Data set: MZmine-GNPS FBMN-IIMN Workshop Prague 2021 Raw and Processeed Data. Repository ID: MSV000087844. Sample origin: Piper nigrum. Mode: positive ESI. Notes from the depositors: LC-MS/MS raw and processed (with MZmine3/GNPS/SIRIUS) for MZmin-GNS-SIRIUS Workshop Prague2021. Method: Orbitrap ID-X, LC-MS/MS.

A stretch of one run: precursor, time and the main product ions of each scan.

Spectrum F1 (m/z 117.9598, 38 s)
57.9346 1
58.0649 100
59.0727 69
59.9300 6
72.9368 2
76.9327 14
90.9474 1
94.9433 7

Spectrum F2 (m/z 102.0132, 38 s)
56.0497 2
56.9649 100
58.0652 4
59.9304 3
60.0445 1
60.9578 7
60.9866 1
74.0964 1
74.9755 1
77.9409 1
78.9973 9
79.0180 4
97.0080 8

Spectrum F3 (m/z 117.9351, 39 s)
57.9346 1
58.0649 100
59.0727 66
59.9300 7
72.9368 2
76.9327 15
90.9473 1
94.9432 8

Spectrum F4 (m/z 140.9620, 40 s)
55.9452 34
57.9346 4
58.9976 25
71.9400 19
77.0081 17
82.0135 39
100.0241 100
112.9666 3
116.9718 4
117.9455 6
117.9660 3
118.0348 28
135.9563 2
136.0454 3

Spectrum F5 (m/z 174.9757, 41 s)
53.9389 6
55.9342 13
58.9975 10
77.0083 9
82.0136 4
85.0131 59
86.9925 6
103.0237 100
105.0031 7
121.0341 7
126.9703 4
135.9755 5
136.9953 6
147.0503 7

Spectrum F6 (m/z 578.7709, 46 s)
118.1241 2
122.9241 100
153.8610 2
181.9619 2
183.0284 2
190.9118 12
206.8857 11
212.8418 5

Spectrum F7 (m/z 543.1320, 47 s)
170.9986 6
197.0126 17
214.9878 6
242.9821 16
251.9931 8
260.9931 35
268.9979 7
273.0296 8
287.0098 6
291.0403 100
294.0041 32
306.0039 19
381.0797 80
543.1310 26

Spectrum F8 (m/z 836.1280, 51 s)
173.9603 3
211.9165 12
215.9713 5
227.9716 3
229.9272 7
233.9819 13
239.9712 2
257.9817 3
275.9926 100
277.0011 2
294.0034 18
295.9385 3
306.0033 12
324.0128 3

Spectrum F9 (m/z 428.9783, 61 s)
116.9661 27
156.9973 78
182.9769 98
197.0287 21
204.9975 14
207.0130 18
223.0082 100
225.0238 30
241.0187 15
248.9872 35
251.0029 23
266.9978 19
276.9823 16
320.9713 14

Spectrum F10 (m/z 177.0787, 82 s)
55.9342 100
56.9645 4
71.9290 6
72.9368 23
89.0382 15
89.9395 4
90.9473 20
96.9607 10
107.9500 10
114.9712 5
117.0332 9
128.9505 14
130.9815 5
135.9450 6

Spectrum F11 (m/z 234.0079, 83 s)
55.9343 8
56.9646 57
84.9593 100
90.9470 6
102.9698 26
120.9807 6
131.9500 9
179.9967 13
190.0175 8
206.0129 9
207.0204 14
208.0283 12
225.0314 8
226.0384 7

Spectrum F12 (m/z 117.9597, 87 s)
58.0648 100
59.0726 69
59.9299 5
76.9326 10
94.9431 6

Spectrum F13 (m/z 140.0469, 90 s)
54.9470 2
56.9649 3
57.9349 26
70.9420 4
80.9452 34
88.9526 2
94.0654 3
97.0287 25
98.0604 1
98.9559 48
111.9686 2
116.9666 100
125.0238 15
140.0475 1

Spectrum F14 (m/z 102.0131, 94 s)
56.0492 1
56.9645 100
58.0649 2
60.9574 4
70.0123 2
74.9749 1
78.9967 6
79.0174 3
88.0228 2
97.0073 4

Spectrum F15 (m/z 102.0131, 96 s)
56.0493 1
56.9645 100
58.0649 1
60.9574 4
70.0122 2
74.9750 1
78.9966 5
79.0175 4
97.0072 3

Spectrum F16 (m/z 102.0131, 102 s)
56.0492 1
56.9645 100
58.0649 2
60.9574 4
70.0121 2
74.9750 1
78.9967 4
79.0175 4
88.0229 1
97.0072 3

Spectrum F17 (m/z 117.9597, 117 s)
58.0649 100
59.0727 69
59.9300 5
76.9327 12
94.9432 6

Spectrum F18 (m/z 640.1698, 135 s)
194.9069 3
280.0972 6
284.0922 6
292.0978 5
310.1068 31
311.1136 3
312.1230 15
313.1296 6
328.1174 100
329.1263 4
330.1359 6
340.9199 3
478.1049 5
478.1714 15

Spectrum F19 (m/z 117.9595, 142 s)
58.0648 100
59.0726 68
59.9299 2
76.9326 6
94.9431 3

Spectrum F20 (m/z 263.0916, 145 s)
55.9344 4
165.9711 19
167.9865 3
176.9643 3
183.9818 43
193.9665 4
194.9737 100
201.9923 25
204.1012 3
211.9765 8
212.9845 15
217.9900 8
239.9714 11
257.9817 5

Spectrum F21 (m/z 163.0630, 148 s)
55.9344 2
56.9646 2
65.0384 2
79.0546 2
80.9448 34
84.9595 3
89.0384 3
91.0539 13
98.9553 48
116.9659 100
117.0574 1
135.0437 2
139.9819 12
140.0295 2

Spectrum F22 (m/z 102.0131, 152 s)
56.9649 100
60.9578 2
74.9755 1
78.9973 1
79.0180 1
88.0233 5
97.0079 2

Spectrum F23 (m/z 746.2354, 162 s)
83.0500 17
85.0294 100
97.0656 4
111.0456 10
127.0403 8
141.0203 18
143.0726 3
157.0513 5
171.0676 9
183.0317 6
201.0420 20
261.0637 5
410.0756 4
689.3049 4

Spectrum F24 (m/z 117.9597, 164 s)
58.0652 100
59.0731 69
59.9304 4
76.9331 10
94.9438 5

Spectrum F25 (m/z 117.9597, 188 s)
58.0649 100
59.0728 67
59.9300 3
76.9327 6
94.9433 3

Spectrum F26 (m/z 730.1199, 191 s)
91.0551 7
119.0511 13
147.0462 100
191.9900 10
199.9788 7
218.9765 8
219.9843 9
259.9807 18
280.0069 6
287.0038 10
312.0143 6
317.9835 7
338.0268 9
364.0085 5

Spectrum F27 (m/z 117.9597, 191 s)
58.0649 100
59.0727 69
59.9300 3
76.9327 7
94.9432 3

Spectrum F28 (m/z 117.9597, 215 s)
58.0648 100
59.0727 67
59.9299 3
76.9326 6
94.9431 4

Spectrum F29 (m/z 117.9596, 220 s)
58.0649 100
59.0727 70
59.9300 3
76.9327 6
94.9432 3

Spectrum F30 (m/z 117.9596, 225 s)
58.0649 100
59.0727 70
59.9300 2
76.9327 5
94.9432 3
